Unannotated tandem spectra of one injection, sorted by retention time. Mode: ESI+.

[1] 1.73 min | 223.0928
223.0927; 100,
119.0511; 99,
103.0104; 73,
97.9692; 69,
165.0950; 68,
184.0245; 64,
193.0780; 64,
141.0504; 59,
159.9733; 57,
141.9324; 51,
85.1015; 49,
130.0568; 47,
130.9970; 42,
205.0642; 41

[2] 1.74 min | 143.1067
125.0940; 100,
143.1082; 63,
107.0938; 54,
124.0209; 46,
82.9766; 39,
102.9678; 38,
85.0679; 36,
125.9864; 36,
140.0580; 36,
84.9573; 35,
97.9838; 28,
134.0127; 26,
97.9651; 25,
99.9504; 23

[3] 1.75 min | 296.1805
183.0983; 100,
151.0277; 29,
257.2570; 25,
170.0249; 22,
169.0864; 21,
232.0226; 21,
137.0791; 19,
278.1515; 19,
251.0405; 19,
244.9767; 18,
249.0476; 18,
236.8927; 18,
182.0823; 18,
187.0459; 17,
126.0414; 16,
169.0310; 15,
263.1615; 15,
277.1777; 15

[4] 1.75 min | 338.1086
201.0161; 100,
187.0459; 97,
282.0240; 88,
188.0723; 85,
252.0273; 84,
183.0950; 83,
311.1805; 83,
295.1290; 80,
223.1196; 77,
288.0448; 76,
314.0697; 76,
336.1640; 73,
120.0768; 72,
250.0619; 67,
253.0888; 65,
278.1051; 65,
208.1210; 64,
271.9896; 64

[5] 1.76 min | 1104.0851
183.0957; 100,
181.0835; 41,
552.5112; 38,
371.1979; 34,
952.2972; 33,
90.0756; 32,
102.0200; 29,
295.1461; 28,
511.0331; 28,
891.1453; 28,
88.9341; 27,
672.6472; 27,
423.0084; 26,
754.9551; 26,
184.1374; 23,
625.2061; 23,
945.0181; 23,
387.1176; 22

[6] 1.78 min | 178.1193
178.1209; 100,
143.0995; 51,
159.0039; 50,
136.0703; 45,
137.0860; 44,
129.9862; 42,
159.1016; 40,
98.9848; 36,
161.1164; 35,
119.0491; 33,
130.9944; 30,
132.0065; 23,
113.0593; 9,
150.0106; 7,
90.0114; 4

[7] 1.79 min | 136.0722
136.0728; 100,
133.0571; 12,
106.8566; 9,
119.0682; 9,
132.0432; 2

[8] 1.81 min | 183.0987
183.0981; 100,
97.9677; 18,
165.0863; 13,
141.9585; 9,
177.9908; 9,
127.0791; 8,
167.0751; 8,
167.1025; 7,
123.0774; 7,
114.0933; 7,
118.9706; 7,
142.9547; 6,
181.0564; 6,
160.0913; 6,
97.0602; 6,
160.9703; 6,
163.0501; 6,
149.0166; 5

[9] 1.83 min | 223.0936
223.0919; 100,
89.0597; 76,
160.0535; 72,
190.1170; 64,
182.0635; 55,
212.0916; 55,
131.0764; 54,
210.1045; 54,
158.9815; 52,
213.0771; 52,
141.9585; 47,
183.9136; 45,
187.0976; 43,
182.8906; 41,
159.9655; 39,
165.9925; 32,
165.9234; 27,
114.1230; 21

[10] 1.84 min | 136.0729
136.0713; 100,
111.9926; 18,
109.0636; 12,
106.9903; 11,
131.9679; 11,
119.0553; 10,
113.0384; 3

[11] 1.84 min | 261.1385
132.1001; 100,
143.1069; 94,
198.1149; 89,
244.1263; 75,
86.0935; 71,
100.9547; 70,
243.0485; 61,
244.8680; 60,
98.9771; 59,
178.8406; 58,
164.1003; 52,
201.1157; 51,
174.0385; 49,
208.1413; 49,
215.1382; 49,
217.0586; 47,
143.9953; 46,
188.0833; 46

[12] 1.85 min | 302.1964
302.1957; 100,
102.0917; 43,
217.0360; 31,
239.2331; 28,
181.0565; 26,
263.0875; 26,
222.1054; 25,
150.0596; 24,
200.1070; 23,
243.0888; 23,
124.1195; 22,
144.0597; 22,
238.9657; 22,
128.0991; 22,
158.9991; 21,
173.0686; 21,
137.0603; 21,
142.0933; 21

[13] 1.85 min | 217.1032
144.0764; 100,
183.1012; 99,
157.0901; 73,
173.0556; 71,
215.0229; 71,
172.0033; 67,
137.1049; 58,
155.1055; 50,
173.0870; 50,
145.1234; 48,
127.1173; 42,
193.1414; 42,
101.1365; 42,
200.1182; 42,
121.0679; 40,
181.1207; 35,
199.1015; 32,
201.0304; 31

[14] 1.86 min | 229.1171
183.1094; 100,
229.1150; 82,
118.0894; 71,
179.9668; 31,
115.9695; 24,
84.0475; 22,
112.1230; 21,
182.1253; 21,
191.0446; 21,
207.1329; 21,
167.0662; 20,
149.0628; 19,
184.1294; 19,
145.9651; 18,
163.9338; 18,
105.0356; 18,
211.1104; 17,
198.1293; 17

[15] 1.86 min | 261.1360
132.0993; 100,
143.9928; 86,
196.0613; 85,
125.1059; 79,
143.1045; 78,
170.1131; 75,
104.0539; 74,
130.0582; 69,
123.0775; 68,
173.0790; 67,
172.0632; 63,
86.0927; 62,
243.1321; 62,
100.0479; 56,
245.0687; 56,
159.1144; 54,
217.0762; 53,
197.0200; 52

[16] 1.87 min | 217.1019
84.9676; 100,
146.0588; 85,
174.9540; 85,
93.0294; 84,
111.0793; 84,
121.0438; 79,
178.0810; 78,
194.9412; 78,
195.0439; 77,
134.9440; 74,
81.0039; 71,
156.0228; 71,
167.1008; 67,
183.0972; 67,
163.0273; 66,
181.0915; 66,
160.0788; 64,
118.9729; 63

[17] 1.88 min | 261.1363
132.1008; 100,
244.1405; 88,
180.0494; 65,
159.0993; 60,
198.1108; 57,
152.0751; 56,
162.9994; 54,
201.9953; 52,
244.1125; 52,
259.1331; 50,
179.1011; 49,
90.9228; 47,
130.0452; 47,
225.0926; 47,
232.0166; 47,
207.0642; 45,
220.0893; 45,
99.9048; 41

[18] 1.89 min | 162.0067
131.0400; 100,
118.0812; 87,
138.9896; 79,
101.0245; 77,
118.0380; 77,
103.0526; 67,
121.0919; 67,
122.0212; 64,
125.9767; 64,
110.1113; 63,
102.9739; 62,
110.0258; 62,
115.9995; 62,
149.0651; 62,
97.9907; 61,
145.0228; 60,
153.0179; 60,
162.0083; 55

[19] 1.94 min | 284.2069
239.1427; 100,
253.0635; 60,
152.0580; 58,
223.1107; 55,
98.9810; 54,
182.8396; 52,
189.0441; 52,
262.0727; 52,
196.0557; 52,
223.0869; 52,
177.1035; 51,
195.1272; 51,
197.0060; 51,
177.1564; 49,
142.0861; 47,
102.0863; 46,
123.1172; 46,
282.0341; 46

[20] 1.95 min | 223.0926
223.0961; 100,
82.0305; 25,
202.0632; 24,
213.0888; 24,
109.0667; 22,
136.0849; 22,
212.0772; 22,
163.0553; 21,
221.0519; 21,
153.0549; 20,
204.0930; 20,
141.9559; 20,
189.0004; 20,
210.0643; 20,
196.0808; 19,
197.0061; 18,
169.0569; 18,
187.9279; 17

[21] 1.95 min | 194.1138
194.1174; 100,
151.0693; 65,
134.0587; 64,
153.0475; 60,
97.9966; 55,
126.0370; 52,
107.0746; 51,
152.0654; 51,
149.0943; 48,
146.9925; 47,
165.0667; 45,
110.0676; 45,
190.9814; 44,
174.0743; 43,
161.0132; 41,
184.0404; 40,
133.0709; 38,
135.0434; 37

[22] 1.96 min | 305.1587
183.1049; 100,
197.0842; 83,
245.0919; 75,
115.0828; 72,
235.9819; 70,
243.1786; 67,
145.0947; 66,
149.0118; 66,
145.0204; 63,
224.0619; 63,
277.0484; 62,
303.1294; 62,
173.0869; 61,
287.0808; 61,
99.0780; 58,
127.0343; 57,
170.1235; 57,
222.9356; 56

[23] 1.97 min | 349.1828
148.0185; 100,
147.1082; 81,
153.0475; 81,
245.1604; 75,
291.1436; 74,
214.1027; 71,
250.2003; 71,
245.0826; 70,
199.0201; 66,
235.1185; 66,
286.1741; 66,
237.0887; 64,
129.0723; 60,
143.0807; 60,
187.0079; 60,
120.0616; 57,
195.0300; 55,
207.0500; 55

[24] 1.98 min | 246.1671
246.1699; 100,
85.0256; 61,
187.1274; 44,
227.1357; 40,
87.1008; 38,
173.0946; 37,
184.0915; 36,
222.0014; 35,
239.8635; 35,
200.1236; 34,
139.0774; 33,
185.0124; 33,
88.1204; 32,
130.0792; 32,
99.0482; 31,
173.0135; 31,
226.1136; 31,
84.9584; 30

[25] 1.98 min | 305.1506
178.0198; 100,
187.0785; 99,
179.1089; 88,
143.1091; 81,
146.0875; 76,
149.0990; 73,
132.1025; 70,
139.0481; 69,
177.0531; 69,
303.1257; 66,
271.1574; 65,
270.1305; 61,
230.8461; 58,
247.1062; 58,
260.0826; 57,
253.1709; 55,
129.0993; 53,
202.1365; 53

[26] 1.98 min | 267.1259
267.1291; 100,
227.0023; 35,
137.0581; 34,
249.1384; 33,
191.0967; 31,
132.0774; 31,
241.0379; 31,
196.0166; 30,
110.0758; 27,
125.0658; 27,
231.0999; 27,
83.0853; 25,
141.0878; 24,
205.1150; 23,
249.1039; 23,
105.0702; 22,
162.0919; 22,
163.1313; 22

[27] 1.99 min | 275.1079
275.1100; 100,
194.0345; 46,
172.0761; 33,
158.0753; 32,
217.1558; 31,
162.0376; 30,
205.0466; 30,
240.1376; 30,
197.0394; 29,
116.0336; 28,
190.9950; 28,
212.1668; 28,
123.0818; 27,
214.1258; 27,
244.1186; 27,
248.0759; 27,
257.1415; 26,
246.8563; 25

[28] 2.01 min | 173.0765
173.0785; 100,
138.0397; 38,
161.0485; 38,
114.0925; 36,
102.9638; 35,
150.0129; 35,
140.0368; 34,
151.0009; 32,
116.0551; 31,
121.0088; 31,
126.9536; 29,
81.0701; 29,
109.0735; 29,
143.9982; 29,
128.0738; 26,
127.0208; 25,
156.0972; 24,
128.0108; 23

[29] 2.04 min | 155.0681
128.0287; 100,
137.0418; 96,
110.0716; 82,
151.0081; 80,
110.0299; 79,
98.9691; 74,
138.0887; 73,
115.0848; 67,
109.0998; 64,
95.0476; 63,
137.0652; 63,
153.0277; 63,
133.9712; 60,
139.0762; 60,
99.0818; 57,
128.0107; 55,
134.0586; 55,
81.0665; 51

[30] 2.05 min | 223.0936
223.0912; 100,
137.0674; 24,
220.1275; 22,
145.8545; 21,
144.0762; 20,
139.0645; 19,
159.9679; 18,
165.1176; 18,
203.0844; 17,
205.0782; 16,
125.1013; 15,
219.0494; 15,
141.9510; 15,
143.0663; 15,
112.0345; 15,
206.0413; 14,
187.0648; 14,
199.0339; 14

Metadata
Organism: Homo sapiens
Acquired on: maXis
Material: skin swab, thumb
Method: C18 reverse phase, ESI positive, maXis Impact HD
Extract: ethanol-water (1:1)
Clinical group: healthy
Data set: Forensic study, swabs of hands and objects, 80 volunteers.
